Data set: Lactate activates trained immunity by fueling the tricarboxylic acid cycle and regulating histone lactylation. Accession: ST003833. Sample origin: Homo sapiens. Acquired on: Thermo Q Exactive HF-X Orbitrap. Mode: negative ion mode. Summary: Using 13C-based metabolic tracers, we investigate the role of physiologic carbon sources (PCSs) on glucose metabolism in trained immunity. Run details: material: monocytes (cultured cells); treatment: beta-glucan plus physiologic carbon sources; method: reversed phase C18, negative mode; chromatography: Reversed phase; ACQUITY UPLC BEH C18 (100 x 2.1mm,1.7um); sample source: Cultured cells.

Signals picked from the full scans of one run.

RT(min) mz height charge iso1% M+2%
0.73 308.983 4.3e4 - - -
0.73 511.865 3.8e4 - - -
0.73 186.918 3.6e4 - - -
0.74 213.086 2.2e5 - - -
0.74 212.921 2.0e5 - - -
0.74 419.022 1.5e5 - - -
0.74 286.874 1.5e5 - - -
0.74 264.028 1.3e5 - - -
0.74 416.883 1.3e5 - - -
0.74 316.948 1.3e5 - - -
0.74 282.084 1.0e5 - - -
0.74 324.956 9.8e4 - - -
0.74 134.047 9.4e4 - - -
0.74 229.059 8.9e4 - - -
0.74 500.843 8.8e4 - - -
0.74 448.830 8.7e4 - - -
0.74 380.843 7.5e4 - - -
0.74 434.996 7.3e4 - - -
0.74 516.817 7.3e4 - - -
0.74 484.870 6.0e4 - - -
0.74 366.868 5.7e4 - - -
0.74 392.922 5.5e4 - - -
0.74 400.909 5.4e4 - - -
0.74 487.009 4.6e4 - - -
0.74 236.939 4.4e4 - - -
0.74 408.896 4.1e4 - - -
0.74 127.015 3.8e4 - - -
0.74 434.855 3.7e4 - - -
0.74 414.070 3.6e4 - - -
0.74 532.792 3.4e4 - - -
0.74 220.965 2.8e4 - - -
0.75 216.031 2.8e5 - - -
0.75 232.005 1.3e5 - - -
0.75 84.991 6.8e4 - - -
0.75 286.090 6.5e4 - - -
0.75 252.913 3.3e4 - - -
0.76 100.965 3.1e4 - - -
0.76 86.986 2.2e4 - - -
0.77 150.040 3.0e4 - - -
0.77 276.031 2.6e4 - - -
0.77 129.019 2.3e4 - - -
0.77 266.088 1.8e4 - - -
0.78 284.018 1.8e4 - - -
0.79 238.129 1.7e4 - - -
0.79 111.009 1.5e4 - - -
0.79 219.010 1.2e4 - - -
0.79 246.995 1.2e4 - - -
0.79 159.114 1.1e4 - - -
0.80 131.013 4.0e4 - - -
0.80 144.991 1.2e4 - - -
0.80 124.102 9.7e3 - - -
0.82 260.057 8.8e4 1 8 -
0.82 122.025 8.4e4 - - -
0.82 282.155 7.7e4 1 11 -
0.82 306.117 7.1e4 - - -
0.82 174.108 3.8e4 - - -
0.82 330.078 3.6e4 - - -
0.82 341.100 3.6e4 - - -
0.82 130.984 1.5e4 - - -
0.82 160.976 1.2e4 - - -
0.82 218.015 1.2e4 - - -
0.82 226.103 1.0e4 - - -
0.82 174.947 9.7e3 - - -
0.84 158.979 8.7e4 - - -
0.84 317.138 5.8e4 - - -
0.84 299.098 1.1e4 - - -
0.85 263.040 2.9e4 - - -
0.85 135.035 1.8e4 - - -
0.85 174.002 1.7e4 - - -
0.86 333.094 1.2e5 1 12 -
0.86 79.957 1.3e4 - - -
0.87 99.009 1.5e4 - - -
0.88 357.055 2.2e4 - - -
0.88 352.122 1.3e4 - - -
0.89 265.019 5.4e4 1 8 -
0.89 239.115 1.8e4 - - -
0.89 245.030 1.3e4 - - -
0.90 128.933 1.7e4 - - -
0.91 152.023 1.3e5 - - -
0.91 117.019 2.8e4 - - -
0.91 126.936 2.8e4 - - -
0.91 82.946 1.4e4 - - -
0.92 115.004 5.9e4 - - -
0.92 73.029 1.2e4 - - -
0.93 75.009 1.1e5 - - -
0.93 194.049 3.2e4 - - -
0.93 228.099 1.9e4 - - -
0.93 274.177 1.2e4 - - -
0.94 117.056 5.4e4 - - -
0.94 149.047 2.6e4 - - -
0.95 160.062 3.5e4 - - -
0.97 92.025 7.3e4 - - -
0.97 181.995 3.1e4 - - -
0.97 150.018 1.7e4 - - -
0.97 236.004 1.6e4 - - -
0.97 187.109 1.6e4 - - -
0.97 151.540 9.7e3 - - -
0.98 116.072 1.5e5 - - -
0.98 127.040 7.9e4 - - -
0.98 78.959 5.9e4 - - -
